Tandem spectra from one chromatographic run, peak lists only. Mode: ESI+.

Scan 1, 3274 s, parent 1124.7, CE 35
strong (>30%): 1065.6 1066.6
medium (5-30%): 995.6 1067.6 1105.6 1106.7
weak (<5%): 994.6

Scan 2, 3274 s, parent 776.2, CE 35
strong (>30%): 267.0 281.1 370.9 428.8 502.9 739.4 740.6 757.6 758.6
medium (5-30%): 283.9 297.2 341.2 345.0 355.2 445.1 451.2 484.9 498.7 504.0 509.4 518.7 535.5 550.5 589.4 631.4 645.0 646.2 691.7 701.8 715.1 729.4 731.6 734.6 746.1 759.4 768.4

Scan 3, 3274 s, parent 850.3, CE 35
strong (>30%): 281.1 355.1 814.7 830.6 831.4
medium (5-30%): 249.2 251.1 267.0 325.1 341.1 371.0 428.3 429.0 444.9 502.8 518.9 563.0 576.8 814.1 832.3
weak (<5%): 265.1

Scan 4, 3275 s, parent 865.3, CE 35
strong (>30%): 281.0 355.1 371.0 429.0
medium (5-30%): 251.1 267.0 296.9 325.0 341.1 356.0 372.1 430.1 444.9 502.9 814.7
weak (<5%): 249.1 282.2 415.0 446.0 518.9 815.5

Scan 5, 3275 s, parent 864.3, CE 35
strong (>30%): 281.1 355.0 371.1
medium (5-30%): 249.1 251.1 267.0 297.0 325.1 341.1 429.0 444.9 503.0 518.9 814.6
weak (<5%): 265.1 327.0

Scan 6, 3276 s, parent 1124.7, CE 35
strong (>30%): 1065.6 1066.6
medium (5-30%): 995.7 1105.7 1106.7
weak (<5%): 1067.6 1096.6

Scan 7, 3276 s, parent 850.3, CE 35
strong (>30%): 281.1 355.1 814.6 830.5 831.4
medium (5-30%): 249.0 267.1 297.0 325.1 327.2 341.1 371.0 429.0 444.9 502.9 518.7 562.9 576.6 577.7 592.8 606.3 771.4 805.5 813.7 817.8 832.3
weak (<5%): 339.0 489.2 507.1 521.4 535.7 690.4 705.1

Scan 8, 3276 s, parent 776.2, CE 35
strong (>30%): 701.9 740.3 757.5 758.5 759.4
medium (5-30%): 281.2 320.1 349.0 355.2 371.4 399.6 401.2 403.5 405.3 427.3 494.4 505.6 510.7 518.7 527.3 561.4 631.6 636.8 645.3 662.2 679.4 703.1 716.7 739.3 740.9 744.8 745.5 747.0 747.7 748.4 770.8

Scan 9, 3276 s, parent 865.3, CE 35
strong (>30%): 267.0 281.0 341.1 355.1 429.0
medium (5-30%): 249.1 251.1 265.0 297.0 325.1 327.1 356.1 370.9 372.0 430.0 444.9 446.0 502.8 814.5 815.6
weak (<5%): 282.1 342.1 519.0 576.8

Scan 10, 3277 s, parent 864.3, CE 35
strong (>30%): 281.2 341.1 355.0 371.0
medium (5-30%): 251.1 265.0 267.0 297.0 325.1 327.1 415.0 429.0 444.9 503.0 518.9 814.2
weak (<5%): 576.6

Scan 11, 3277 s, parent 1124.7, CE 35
strong (>30%): 1065.7 1066.6
medium (5-30%): 995.7 1067.6 1105.9 1106.7

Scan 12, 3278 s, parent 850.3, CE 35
strong (>30%): 281.1 355.2 428.9 814.6 830.5 831.5
medium (5-30%): 267.1 297.1 327.2 341.1 371.0 401.3 415.2 444.9 503.0 553.4 561.3 563.0 565.9 576.6 578.4 593.0 609.5 629.4 652.9 804.0 813.6 832.5 834.6
weak (<5%): 249.0 250.9 325.1 474.0 517.0 606.2 775.6

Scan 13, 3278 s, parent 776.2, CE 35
strong (>30%): 688.4 701.7 702.6 731.3 740.4 757.4 758.6 759.5
medium (5-30%): 251.1 355.1 357.1 370.8 428.9 454.0 461.3 475.5 476.3 486.4 493.2 502.0 502.8 554.3 585.2 591.5 608.4 646.6 650.7 655.4 687.4 705.5 713.6 729.6 739.5 747.7 748.5 754.5

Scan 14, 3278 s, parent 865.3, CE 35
strong (>30%): 267.1 281.0 341.0 355.1 370.9
medium (5-30%): 251.0 297.0 325.1 356.1 415.0 429.0 445.0 502.9 518.8 814.6
weak (<5%): 249.0 327.1

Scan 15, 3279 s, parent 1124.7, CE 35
strong (>30%): 1065.9 1066.7
medium (5-30%): 995.6 1067.6 1105.8 1106.7

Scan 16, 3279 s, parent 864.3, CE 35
strong (>30%): 281.1 355.0 371.0
medium (5-30%): 249.1 251.0 265.1 267.1 325.1 327.1 341.0 429.0 444.9 503.0 814.4
weak (<5%): 297.0 518.7

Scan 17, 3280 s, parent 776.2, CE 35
strong (>30%): 281.1 355.0 371.0 429.0 502.9 740.5
medium (5-30%): 265.1 266.9 325.1 341.1 444.8 518.8 554.5 579.7 591.3 645.5 656.3 702.0 739.6 757.4 758.5 759.6
weak (<5%): 297.0 430.3 433.2 743.4

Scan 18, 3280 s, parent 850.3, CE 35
strong (>30%): 267.1 281.1 341.0 355.1 371.0 503.0 814.4 830.5 831.3 832.3
medium (5-30%): 249.1 297.0 325.2 428.9 444.4 445.1 462.7 473.8 547.8 561.3 563.0 579.2 593.5 606.3 609.8 610.4 636.6 704.5 736.0 757.7 778.4 803.3 813.1 815.4 817.6 833.4

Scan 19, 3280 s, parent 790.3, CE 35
strong (>30%): 281.0 341.0 355.2 371.0 429.0 445.1 502.9
medium (5-30%): 249.0 251.0 265.1 267.1 296.9 325.0 415.0 518.8 740.7
weak (<5%): 327.1 444.5 740.0

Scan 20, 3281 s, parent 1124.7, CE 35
strong (>30%): 1065.7 1066.6
medium (5-30%): 995.6 1067.6 1105.7 1106.7

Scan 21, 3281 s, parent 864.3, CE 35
strong (>30%): 281.1 341.1 355.1
medium (5-30%): 249.1 251.1 265.1 267.1 325.1 327.1 371.1 429.0 444.9 503.0 518.8 814.6

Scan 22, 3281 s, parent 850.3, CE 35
strong (>30%): 281.1 355.1 502.7 813.7 814.6 830.5 831.5
medium (5-30%): 251.1 267.1 296.9 325.0 341.0 371.0 429.1 444.9 518.8 563.0 578.9 832.6 833.5
weak (<5%): 339.1 428.4 473.8 489.1 606.5 667.4 721.9 786.6 803.4

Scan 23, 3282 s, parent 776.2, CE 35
strong (>30%): 281.2 341.0 429.0 502.8 740.5
medium (5-30%): 265.1 267.1 297.0 324.8 355.0 371.0 444.4 445.1 506.3 518.4 519.0 553.7 701.9 726.8 729.4 739.5 757.4 758.4 759.2
weak (<5%): 579.1 715.9 716.8 731.8 741.3 753.5

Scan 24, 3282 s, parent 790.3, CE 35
strong (>30%): 281.1 341.1 355.1 371.0 429.1 444.9 502.8
medium (5-30%): 248.9 251.1 265.1 267.1 296.9 298.8 325.1 327.1 415.0 518.9 740.2 740.8

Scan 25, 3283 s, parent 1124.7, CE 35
strong (>30%): 1065.6 1066.6
medium (5-30%): 995.5 1067.7 1105.7 1106.7

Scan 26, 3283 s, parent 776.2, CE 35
strong (>30%): 281.0 429.0 444.9 502.9 740.6
medium (5-30%): 249.2 265.0 267.1 297.2 299.2 325.1 341.1 355.1 371.1 519.2 523.4 554.6 603.1 634.6 637.8 645.1 701.7 729.8 733.8 739.5 743.6 757.6 758.7 767.0
weak (<5%): 298.6 326.9 388.3 542.7 702.4 729.0 759.5

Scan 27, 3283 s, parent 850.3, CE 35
strong (>30%): 281.1 355.2 502.9 814.0 814.7 830.6 831.4
medium (5-30%): 251.1 267.1 297.1 325.0 341.1 354.6 370.9 429.2 445.0 518.8 548.8 553.3 563.0 576.3 592.9 622.3 683.8 713.7 768.7 804.2 813.3 829.5 832.5 833.4
weak (<5%): 338.5 468.1 589.4 621.6 691.8

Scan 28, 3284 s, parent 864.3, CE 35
strong (>30%): 281.1 341.1 355.1 371.0 429.0
medium (5-30%): 251.1 265.1 267.1 297.0 325.0 327.1 444.9 502.8 814.5
weak (<5%): 249.2 518.7 766.5

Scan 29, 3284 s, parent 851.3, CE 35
strong (>30%): 355.0 356.0 371.1 553.4 814.7 815.5 832.3 833.4
medium (5-30%): 270.2 281.2 282.2 341.2 372.0 412.1 412.8 429.4 445.0 469.2 504.2 540.6 554.4 563.7 569.4 577.1 584.6 592.1 593.3 622.3 637.6 649.6 784.5 790.4 792.0 813.3 828.0 831.3

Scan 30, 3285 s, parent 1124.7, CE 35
strong (>30%): 1065.8 1066.7
medium (5-30%): 995.6 1105.8 1106.7
weak (<5%): 1067.8

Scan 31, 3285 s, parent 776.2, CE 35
strong (>30%): 281.2 341.1 355.1 371.0 429.0 445.0 502.8 518.7 740.2 740.8 757.7 758.5 759.5
medium (5-30%): 249.1 267.0 298.6 324.8 358.7 388.6 415.1 444.0 488.9 519.3 521.5 547.1 554.6 676.2 701.8 702.6 715.4 722.1 729.1 730.2 737.3 739.1 742.9

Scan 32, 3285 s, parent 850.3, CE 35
strong (>30%): 281.2 355.1 428.9 814.6 831.5
medium (5-30%): 249.2 251.1 267.2 325.1 341.1 371.0 415.3 445.0 502.9 518.9 576.4 577.1 593.2 800.3 804.0 813.5 830.5 832.4
weak (<5%): 561.4 622.4 791.7 833.5

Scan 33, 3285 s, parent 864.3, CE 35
strong (>30%): 281.1 341.1 355.1 371.0 429.0
medium (5-30%): 251.1 267.1 325.0 445.0 503.0 814.0 814.8
weak (<5%): 249.0 297.1 415.2 518.8 576.5

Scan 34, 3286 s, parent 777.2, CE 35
strong (>30%): 281.1 282.2 355.1 429.0 430.1 502.8 503.9 740.5 741.6
medium (5-30%): 249.0 266.1 267.1 297.1 298.3 325.0 341.0 342.1 356.0 371.0 372.0 445.1 446.0 498.2 505.0 518.4 519.4 553.8 563.6 591.2 702.5 724.7 739.7 758.3 759.5 776.9
weak (<5%): 510.1

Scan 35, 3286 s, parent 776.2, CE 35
strong (>30%): 281.2 355.1 370.9 428.9 444.9 502.9 518.9 701.9 740.1 740.7 758.3 759.3
medium (5-30%): 251.1 265.2 298.7 326.9 341.2 414.9 513.3 521.4 536.3 554.1 573.7 576.8 578.9 657.6 662.9 675.6 702.5 715.7 728.8 730.2 732.4 733.4 745.8 757.5

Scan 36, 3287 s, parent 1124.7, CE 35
strong (>30%): 1065.8 1066.7
medium (5-30%): 995.6 1067.7 1105.9 1106.7
weak (<5%): 1038.7

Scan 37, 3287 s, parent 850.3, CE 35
strong (>30%): 267.1 281.1 355.1 814.2 814.9 830.5
medium (5-30%): 251.0 297.0 325.1 341.1 371.0 401.1 415.1 429.0 445.0 502.9 518.7 576.3 592.7 622.2 813.1 819.2 831.6 832.5
weak (<5%): 249.2 342.3 577.0 579.2 599.9 652.9 691.2 803.3

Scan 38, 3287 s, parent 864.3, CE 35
strong (>30%): 281.1 355.1 371.0
medium (5-30%): 251.1 267.0 297.0 325.0 341.0 429.1 444.9 502.9 814.5
weak (<5%): 249.0 265.0 327.0 518.9

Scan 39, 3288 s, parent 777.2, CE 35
strong (>30%): 297.2 355.2 489.1 547.5 553.9 702.5 739.9 740.6 741.6 758.2 758.8 759.9
medium (5-30%): 281.1 325.3 383.4 426.4 428.8 430.0 466.2 503.1 524.6 564.9 593.0 637.4 648.9 662.1 683.3 688.4 691.2 695.2 717.4 720.2 731.1 732.4 734.7 755.3

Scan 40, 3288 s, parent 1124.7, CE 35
strong (>30%): 1065.8 1066.6
medium (5-30%): 995.6 1067.6 1096.4 1105.8 1106.7

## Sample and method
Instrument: LTQ-FT (Thermo Fisher Scientific)
Sample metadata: a blank or control run
Title: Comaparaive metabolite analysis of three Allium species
